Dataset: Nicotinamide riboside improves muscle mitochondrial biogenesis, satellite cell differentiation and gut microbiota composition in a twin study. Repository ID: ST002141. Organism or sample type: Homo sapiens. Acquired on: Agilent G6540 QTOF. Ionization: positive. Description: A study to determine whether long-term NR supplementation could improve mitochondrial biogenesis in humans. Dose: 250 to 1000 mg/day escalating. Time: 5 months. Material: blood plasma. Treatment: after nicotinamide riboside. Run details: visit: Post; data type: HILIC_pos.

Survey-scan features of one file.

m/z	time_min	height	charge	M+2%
520.338	3.44	4.1e2	-	-
541.451	3.44	4.1e2	-	-
412.620	3.45	1.0e3	-	-
190.823	3.45	6.6e2	-	-
638.412	3.45	6.5e2	-	-
556.491	3.45	4.2e2	-	-
425.369	3.45	3.9e2	-	-
191.055	3.46	6.6e2	-	-
453.395	3.46	4.2e2	-	-
71.037	3.49	8.3e2	-	-
142.087	3.53	5.7e2	-	-
338.688	3.54	1.8e3	-	-
1008.073	3.54	8.7e2	-	-
189.058	3.54	7.2e2	-	-
260.072	3.54	5.8e2	-	-
636.420	3.54	5.6e2	-	-
290.107	3.54	5.5e2	-	-
548.505	3.54	4.9e2	-	-
227.030	3.54	4.8e2	-	-
308.115	3.54	4.4e2	-	-
945.290	3.54	4.0e2	-	-
223.062	3.54	4.0e2	-	-
334.311	3.54	3.8e2	-	-
225.034	3.55	1.2e3	-	-
145.096	3.55	8.5e2	-	-
269.977	3.55	7.8e2	-	-
594.156	3.55	7.3e2	-	-
544.511	3.55	6.5e2	-	-
271.972	3.55	5.8e2	-	-
1012.071	3.55	5.0e2	-	-
496.340	3.56	1.6e3	-	-
336.324	3.56	1.5e3	1	-
285.006	3.56	1.3e3	-	-
468.581	3.56	1.1e3	-	-
414.617	3.56	9.7e2	-	-
228.085	3.56	7.9e2	-	-
994.095	3.56	7.9e2	-	-
1006.076	3.56	7.6e2	-	-
408.179	3.56	7.2e2	-	-
184.047	3.56	6.5e2	-	-
594.161	3.56	6.1e2	-	-
292.899	3.56	5.4e2	-	-
547.398	3.56	5.3e2	-	-
310.131	3.56	5.3e2	-	-
548.397	3.56	4.0e2	-	-
239.082	3.56	3.9e2	-	-
180.102	3.56	3.8e2	-	-
337.143	3.57	1.9e3	-	-
116.891	3.57	1.5e3	-	-
283.008	3.57	1.4e3	-	-
377.323	3.57	9.4e2	-	-
366.372	3.57	9.1e2	-	-
992.098	3.57	7.3e2	-	-
759.569	3.57	7.2e2	-	-
466.583	3.57	6.1e2	-	-
537.531	3.57	5.9e2	-	-
988.107	3.57	5.6e2	-	-
219.069	3.57	5.6e2	-	-
258.097	3.57	5.5e2	-	-
101.059	3.57	5.5e2	-	-
616.451	3.57	4.7e2	-	-
696.369	3.57	4.6e2	-	-
237.230	3.57	4.4e2	-	-
786.603	3.57	4.2e2	1	-
694.372	3.57	4.1e2	-	-
1014.067	3.57	4.1e2	-	-
712.344	3.57	3.8e2	-	-
312.326	3.58	9.2e2	-	-
758.569	3.58	8.3e2	-	-
472.576	3.58	7.8e2	-	-
114.065	3.58	7.2e2	-	-
351.328	3.58	7.1e2	-	-
322.960	3.58	5.2e2	-	-
142.096	3.58	5.1e2	-	-
782.284	3.58	5.0e2	-	-
1004.080	3.58	4.9e2	-	-
191.072	3.58	4.9e2	-	-
301.121	3.58	4.3e2	-	-
376.297	3.59	1.5e3	-	-
356.171	3.59	7.5e2	-	-
990.099	3.59	6.9e2	-	-
520.338	3.59	6.9e2	-	-
522.353	3.59	6.8e2	-	-
615.089	3.59	6.5e2	-	-
618.442	3.59	6.2e2	-	-
234.220	3.59	5.7e2	-	-
228.088	3.59	5.7e2	-	-
320.962	3.59	5.6e2	-	-
760.584	3.59	5.5e2	-	-
410.345	3.59	4.0e2	-	-
786.204	3.59	3.9e2	-	-
369.384	3.59	3.9e2	-	-
158.067	3.60	2.4e3	-	-
320.716	3.60	9.0e2	-	-
470.579	3.60	8.0e2	-	-
243.134	3.60	7.8e2	-	-
504.207	3.60	7.2e2	-	-
364.143	3.60	7.1e2	-	-
290.905	3.60	6.5e2	-	-
675.675	3.60	6.2e2	-	-
81.987	3.60	6.1e2	-	-
620.443	3.60	5.5e2	-	-
258.101	3.60	4.7e2	-	-
863.570	3.60	4.6e2	-	-
283.173	3.60	4.2e2	-	-
497.341	3.60	3.9e2	-	-
276.196	3.61	1.3e3	-	-
527.435	3.61	1.1e3	1	-
244.192	3.61	1.1e3	-	-
318.719	3.61	7.6e2	-	-
428.384	3.61	7.0e2	-	-
346.135	3.61	6.3e2	-	-
266.107	3.61	6.2e2	-	-
794.790	3.61	6.0e2	-	-
199.128	3.61	5.8e2	-	-
538.538	3.61	4.3e2	-	-
782.566	3.61	4.2e2	-	-
512.416	3.62	1.8e3	-	-
227.175	3.62	1.2e3	-	-
239.149	3.62	8.7e2	-	-
542.511	3.62	4.6e2	-	-
338.142	3.62	4.6e2	-	-
676.679	3.62	4.6e2	-	-
821.708	3.62	4.3e2	-	-
139.049	3.62	4.2e2	-	-
182.081	3.62	3.9e2	-	-
468.390	3.63	2.2e3	-	-
312.155	3.63	1.0e3	-	-
391.284	3.63	7.6e2	-	-
114.055	3.63	7.5e2	-	-
796.783	3.63	6.1e2	-	-
524.368	3.63	6.0e2	-	-
525.138	3.63	5.5e2	-	-
280.238	3.63	4.2e2	-	-
385.350	3.63	4.0e2	-	-
425.365	3.64	9.3e2	-	-
396.647	3.64	7.6e2	-	-
394.647	3.64	6.8e2	-	-
210.162	3.64	5.4e2	-	-
195.148	3.64	4.8e2	-	-
435.181	3.64	4.8e2	-	-
280.998	3.64	3.9e2	-	-
679.512	3.64	3.9e2	-	-
309.297	3.64	3.8e2	-	-
122.095	3.66	8.4e2	-	-
305.048	3.66	7.0e2	-	-
170.854	3.66	5.8e2	-	-
199.062	3.66	5.2e2	-	-
59.060	3.66	3.8e2	-	-
196.023	3.67	1.3e3	-	-
122.081	3.67	1.3e3	-	-
707.490	3.67	8.9e2	-	-
615.486	3.67	6.6e2	-	-
244.787	3.67	5.7e2	-	-
288.227	3.67	5.4e2	-	-
976.123	3.67	5.0e2	-	-
122.053	3.67	5.0e2	-	-
248.781	3.67	4.9e2	-	-
358.091	3.67	4.8e2	-	-
243.207	3.67	4.1e2	-	-
540.446	3.68	1.5e3	-	-
246.784	3.68	7.4e2	-	-
815.715	3.68	6.8e2	-	-
350.109	3.68	6.7e2	-	-
798.782	3.68	5.1e2	-	-
279.029	3.68	4.7e2	-	-
300.202	3.68	4.6e2	-	-
158.117	3.68	3.9e2	-	-
322.713	3.69	9.0e2	-	-
203.065	3.69	6.8e2	-	-
402.099	3.69	5.9e2	-	-
364.146	3.69	5.7e2	-	-
440.386	3.69	4.9e2	-	-
601.470	3.69	4.8e2	-	-
109.076	3.69	4.7e2	-	-
710.208	3.69	4.1e2	-	-
398.370	3.69	4.1e2	-	-
435.321	3.69	3.8e2	-	-
800.777	3.69	3.8e2	-	-
395.356	3.70	1.1e3	-	-
819.716	3.70	8.9e2	-	-
114.091	3.70	6.8e2	-	-
199.131	3.70	6.8e2	-	-
131.118	3.71	1.9e3	-	-
273.049	3.71	1.5e3	-	-
212.143	3.71	1.2e3	-	-
226.180	3.71	9.3e2	-	-
469.392	3.71	8.2e2	-	-
319.283	3.71	4.7e2	-	-
794.786	3.71	4.6e2	-	-
133.078	3.71	4.2e2	-	-
473.135	3.71	3.9e2	-	-
658.510	3.72	9.8e2	1	-
375.099	3.72	9.0e2	-	-
81.988	3.72	5.7e2	-	-
679.513	3.72	4.7e2	-	-
565.566	3.73	6.5e2	-	-
363.310	3.73	6.3e2	-	-
213.197	3.73	6.2e2	-	-
224.131	3.73	4.8e2	-	-
288.229	3.73	4.7e2	-	-
454.607	3.73	4.0e2	-	-
304.062	3.74	5.6e2	-	-
222.113	3.74	5.2e2	-	-
708.498	3.74	4.6e2	-	-
498.402	3.74	3.9e2	-	-
556.442	3.75	1.5e3	-	-
600.468	3.75	1.1e3	-	-
243.288	3.75	7.8e2	-	-
285.298	3.75	7.7e2	-	-
155.117	3.75	4.2e2	-	-
378.323	3.76	7.1e2	-	-
347.316	3.76	4.5e2	-	-
408.333	3.76	3.8e2	-	-
584.473	3.77	1.3e3	-	-
644.495	3.77	7.8e2	-	-
628.500	3.77	7.7e2	-	-
234.222	3.77	4.2e2	-	-
142.098	3.77	4.1e2	-	-
308.294	3.78	1.6e3	-	-
147.049	3.78	8.6e2	-	-
122.055	3.78	6.3e2	-	-
365.345	3.78	4.2e2	-	-
614.484	3.79	1.7e3	-	-
164.074	3.79	1.1e3	-	-
322.285	3.79	7.6e2	-	-
428.336	3.79	6.1e2	-	-
223.217	3.79	5.1e2	-	-
396.357	3.79	4.8e2	-	-
304.742	3.79	4.4e2	-	-
153.139	3.79	4.1e2	-	-
251.186	3.79	4.0e2	-	-
377.328	3.80	1.0e3	-	-
266.222	3.80	6.4e2	-	-
172.852	3.80	4.3e2	-	-
425.365	3.81	6.7e2	-	-
181.134	3.81	5.7e2	-	-
334.308	3.81	4.4e2	-	-
381.341	3.82	8.2e2	-	-
193.141	3.82	5.6e2	-	-
289.294	3.82	4.7e2	-	-
139.050	3.82	4.4e2	-	-
226.185	3.82	4.0e2	-	-
585.482	3.83	4.5e2	-	-
422.347	3.83	3.9e2	-	-
409.371	3.84	9.7e2	-	-
557.448	3.84	5.4e2	-	-
262.253	3.84	5.2e2	-	-
96.922	3.85	8.5e2	-	-
333.300	3.85	7.0e2	-	-
188.140	3.86	2.0e3	-	-
166.085	3.86	1.4e3	-	-
203.063	3.86	6.0e2	-	-
300.201	3.86	5.7e2	-	-
128.071	3.87	6.1e2	-	-
483.409	3.88	1.1e3	-	-
464.192	3.88	9.2e2	-	-
111.091	3.88	7.1e2	-	-
710.206	3.88	3.9e2	-	-
601.474	3.88	3.8e2	-	-
203.158	3.89	5.6e2	-	-
145.985	3.89	3.8e2	-	-
336.313	3.90	7.7e2	-	-
316.321	3.90	7.1e2	-	-
322.288	3.90	6.9e2	-	-
541.451	3.90	5.7e2	-	-
199.131	3.91	6.6e2	-	-
199.181	3.91	5.0e2	-	-
167.154	3.91	4.0e2	-	-
358.093	3.91	3.9e2	-	-
227.172	3.92	9.7e2	-	-
213.141	3.92	5.6e2	-	-
702.535	3.92	5.5e2	-	-
107.068	3.92	4.0e2	-	-
266.151	3.92	4.0e2	-	-
309.297	3.92	3.9e2	-	-
513.420	3.93	8.8e2	-	-
351.329	3.93	6.6e2	-	-
454.377	3.93	4.7e2	-	-
281.090	3.93	4.4e2	-	-
377.325	3.94	9.6e2	-	-
229.197	3.94	5.9e2	-	-
378.323	3.94	5.7e2	-	-
98.919	3.94	4.7e2	-	-
80.947	3.94	4.3e2	-	-
385.347	3.94	4.2e2	-	-
452.394	3.95	2.3e3	-	-
424.363	3.95	2.3e3	-	-
288.290	3.95	1.9e3	-	-
375.098	3.95	6.1e2	-	-
141.066	3.96	8.7e2	-	-
122.055	3.96	6.6e2	-	-
200.128	3.96	5.4e2	-	-
283.176	3.96	5.3e2	-	-
210.160	3.96	5.0e2	-	-
243.137	3.96	4.4e2	-	-
227.207	3.96	4.0e2	-	-
496.421	3.97	2.0e3	-	-
664.457	3.97	1.3e3	-	-
289.294	3.97	6.9e2	-	-
282.279	3.97	6.1e2	-	-
688.519	3.97	4.6e2	-	-
528.408	3.97	3.9e2	-	-
227.175	3.98	1.3e3	-	-
339.345	3.98	1.2e3	-	-
158.153	3.98	7.9e2	-	-
157.170	3.98	4.9e2	-	-
428.381	3.98	4.8e2	-	-
295.212	3.98	3.9e2	-	-
136.112	3.99	1.0e3	-	-
571.461	3.99	1.0e3	-	-
453.398	3.99	8.3e2	-	-
123.055	3.99	5.8e2	-	-
337.140	3.99	5.7e2	-	-
398.376	3.99	4.2e2	-	-
139.050	3.99	4.1e2	-	-
372.274	3.99	4.0e2	-	-
228.196	4.00	1.8e3	-	-
663.454	4.00	1.7e3	-	-
408.329	4.00	4.6e2	-	-
354.337	4.00	3.8e2	-	-
257.223	4.01	5.7e2	-	-
679.517	4.01	5.5e2	-	-
294.256	4.01	4.5e2	-	-
148.112	4.01	4.2e2	-	-
659.510	4.01	3.8e2	-	-
139.123	4.02	1.6e3	-	-
311.314	4.02	9.5e2	-	-
425.368	4.02	7.5e2	-	-
185.164	4.02	4.9e2	-	-
585.477	4.02	4.4e2	-	-
380.337	4.03	1.8e3	-	-
212.145	4.03	9.5e2	-	-
179.089	4.03	6.9e2	-	-
350.326	4.04	2.0e3	-	-
199.130	4.04	1.0e3	-	-
557.444	4.04	5.2e2	-	-
440.383	4.05	4.2e2	-	-
204.170	4.06	6.0e2	-	-
202.181	4.06	3.8e2	-	-
261.182	4.07	1.3e3	-	-
336.311	4.07	7.2e2	-	-
391.342	4.07	6.4e2	-	-
227.175	4.08	1.0e3	-	-
84.081	4.10	1.4e3	-	-
497.423	4.10	7.7e2	-	-
121.094	4.10	6.2e2	-	-
262.253	4.10	4.9e2	-	-
280.237	4.10	4.1e2	-	-
122.094	4.11	6.0e2	-	-
212.142	4.12	7.4e2	-	-
237.233	4.12	7.2e2	-	-
266.223	4.13	9.5e2	-	-
111.091	4.13	6.0e2	-	-
80.947	4.13	4.8e2	-	-
672.526	4.13	4.7e2	-	-
242.224	4.14	1.3e3	-	-
272.233	4.14	6.2e2	-	-
243.207	4.14	3.8e2	-	-
145.985	4.15	4.6e2	-	-
90.935	4.15	4.4e2	-	-
152.070	4.16	8.9e2	-	-
239.150	4.16	7.1e2	-	-
146.093	4.16	6.1e2	-	-
252.205	4.16	5.4e2	-	-
378.327	4.16	4.7e2	-	-
364.341	4.17	1.3e3	-	-
203.063	4.17	5.1e2	-	-
382.377	4.17	4.9e2	-	-
679.510	4.18	1.1e3	-	-
188.130	4.18	8.2e2	-	-
223.155	4.18	6.9e2	-	-
62.059	4.18	6.2e2	-	-
282.280	4.18	5.4e2	-	-
192.138	4.19	1.9e3	-	-
129.102	4.19	1.3e3	-	-
226.160	4.19	1.0e3	-	-
175.072	4.19	9.9e2	-	-
326.162	4.19	4.2e2	-	-
229.198	4.21	5.1e2	-	-
74.096	4.21	3.9e2	-	-
122.054	4.22	7.8e2	-	-
428.337	4.22	7.5e2	-	-
251.152	4.22	4.7e2	-	-
453.342	4.22	4.1e2	-	-
262.252	4.22	4.0e2	-	-
157.133	4.23	9.0e2	-	-
644.494	4.23	7.0e2	-	-
193.143	4.23	6.5e2	-	-
680.512	4.23	4.8e2	-	-
125.089	4.23	4.5e2	-	-
337.143	4.24	1.5e3	-	-
359.123	4.24	9.4e2	-	-
243.207	4.24	7.4e2	-	-
168.122	4.24	7.1e2	-	-
210.162	4.24	6.0e2	-	-
131.049	4.25	2.4e3	-	-
210.050	4.25	1.6e3	-	-
103.054	4.25	1.1e3	-	-
246.108	4.25	1.1e3	-	-
